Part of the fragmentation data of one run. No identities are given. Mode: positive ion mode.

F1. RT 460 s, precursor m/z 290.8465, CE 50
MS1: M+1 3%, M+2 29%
Mass;RA
69.1808;1
88.6765;1
111.1734;2
122.9245;100
141.9205;1

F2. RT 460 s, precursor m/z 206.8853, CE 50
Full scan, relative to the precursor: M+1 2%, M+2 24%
Mass;RA
63.0262;3
67.5369;3
74.5367;3
89.0748;3
122.9243;100

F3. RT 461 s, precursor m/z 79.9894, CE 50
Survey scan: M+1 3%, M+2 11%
Mass;RA
59.8407;87
66.5499;100
76.5126;83

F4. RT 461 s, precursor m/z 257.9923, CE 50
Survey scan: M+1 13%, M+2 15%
Mass;RA
52.1445;83
54.5281;93
66.1274;100
82.6342;90
206.7332;92
228.4189;88

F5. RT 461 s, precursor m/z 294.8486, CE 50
Mass;RA
81.0069;9
122.9244;26
124.9222;100
126.9205;17

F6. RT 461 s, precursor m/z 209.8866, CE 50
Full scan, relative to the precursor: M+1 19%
Mass;RA
103.8671;96
138.9663;99
141.0079;96
141.1287;100

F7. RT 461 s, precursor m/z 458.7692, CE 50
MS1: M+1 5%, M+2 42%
Mass;RA
122.9244;100
206.8858;22

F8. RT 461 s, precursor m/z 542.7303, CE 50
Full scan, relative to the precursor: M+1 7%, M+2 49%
Mass;RA
122.9243;100
206.8856;43
290.8449;2

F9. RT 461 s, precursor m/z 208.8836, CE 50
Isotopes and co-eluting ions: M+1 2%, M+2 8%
Mass;RA
47.6786;8
51.8689;7
60.8509;9
73.9128;7
81.5877;7
109.4067;8
122.9244;59
124.9225;100

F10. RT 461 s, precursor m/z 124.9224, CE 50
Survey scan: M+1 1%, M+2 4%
Mass;RA
40.9612;100
50.5440;1
67.8131;1
109.2439;1
124.9233;3

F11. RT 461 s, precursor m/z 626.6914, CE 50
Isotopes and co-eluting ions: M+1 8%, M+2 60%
Mass;RA
122.9243;100
125.8620;2
150.0900;2
206.8857;48
216.9879;2
290.8479;8
604.7388;3

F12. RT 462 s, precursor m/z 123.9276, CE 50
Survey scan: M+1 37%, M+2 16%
Mass;RA
40.2954;74
40.9613;100
45.5634;75
54.1622;73
116.7966;67

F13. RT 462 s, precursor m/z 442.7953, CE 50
Mass;RA
94.9830;65
122.9249;100
141.0405;58
189.1293;47

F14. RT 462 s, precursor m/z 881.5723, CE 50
Mass;RA
122.9246;100
124.9227;31
206.8850;38
208.8845;23
456.5350;23

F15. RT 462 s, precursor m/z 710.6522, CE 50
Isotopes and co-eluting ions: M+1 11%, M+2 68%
Mass;RA
122.9243;100
164.1956;2
206.8855;61
290.8466;21
375.0115;4

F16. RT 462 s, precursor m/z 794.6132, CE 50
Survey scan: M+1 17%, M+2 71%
Mass;RA
122.9243;100
171.9319;2
206.8855;53
290.8468;31

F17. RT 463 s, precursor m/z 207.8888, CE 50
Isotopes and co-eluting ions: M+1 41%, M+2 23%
Mass;RA
48.2378;75
48.6983;89
55.3587;64
59.4395;71
66.7957;67
85.3180;83
100.5222;70
122.9245;100
136.7229;69

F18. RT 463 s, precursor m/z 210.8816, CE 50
Mass;RA
59.1607;99
59.5258;84
65.7781;81
76.6435;76
100.7206;87
124.9219;93
128.1705;100
182.9843;91

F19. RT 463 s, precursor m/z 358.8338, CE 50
Mass;RA
96.0961;90
122.9242;100
234.1218;80
275.1206;68

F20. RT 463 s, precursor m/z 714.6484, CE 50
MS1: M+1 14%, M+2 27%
Mass;RA
122.9243;100
124.9231;57
206.8853;43
208.8845;47

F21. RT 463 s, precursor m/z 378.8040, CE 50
Mass;RA
110.0704;66
124.9229;100
140.9999;66
151.8474;64
232.8627;78
331.9121;70
373.0574;63

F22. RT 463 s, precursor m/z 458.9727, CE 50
Mass;RA
122.9243;100
206.8855;17

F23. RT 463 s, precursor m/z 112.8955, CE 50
Mass;RA
43.9058;33
70.0650;47
87.8620;32
96.0808;65
112.8959;100

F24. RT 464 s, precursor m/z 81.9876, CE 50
Mass;RA
40.9612;100
42.2084;10
47.2405;11
56.6581;11
58.6007;10
76.3721;10

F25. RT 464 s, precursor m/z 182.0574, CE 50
Mass;RA
45.0736;66
68.9468;56
72.0028;57
120.0020;59
123.0444;65
136.0758;100

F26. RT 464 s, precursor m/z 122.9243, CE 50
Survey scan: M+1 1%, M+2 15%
Mass;RA
66.9133;11
80.0496;19
94.9297;15
122.9243;100

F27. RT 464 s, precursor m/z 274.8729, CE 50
Mass;RA
55.3206;25
58.5399;27
80.4133;26
85.3673;27
122.9246;100
153.9421;26
172.0375;27
228.4382;43

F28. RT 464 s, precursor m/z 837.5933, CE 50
Mass;RA
122.9247;100
206.8851;48
218.7454;35
219.7794;29
286.1851;26
567.0381;30
591.9633;27
688.9039;26

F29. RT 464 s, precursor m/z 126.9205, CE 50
Mass;RA
40.9612;100
71.4848;12
78.3525;14
84.2864;13
85.2514;13
97.0232;14
107.5076;13

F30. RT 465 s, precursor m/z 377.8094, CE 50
Mass;RA
53.6214;83
109.2877;95
286.4910;100

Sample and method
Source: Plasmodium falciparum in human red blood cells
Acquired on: Thermo Orbitrap Exploris 240
Strain: PfD7-GFP
Dose: 41 µM
Material: red blood cells
Time: 8 h
Health: infected
Run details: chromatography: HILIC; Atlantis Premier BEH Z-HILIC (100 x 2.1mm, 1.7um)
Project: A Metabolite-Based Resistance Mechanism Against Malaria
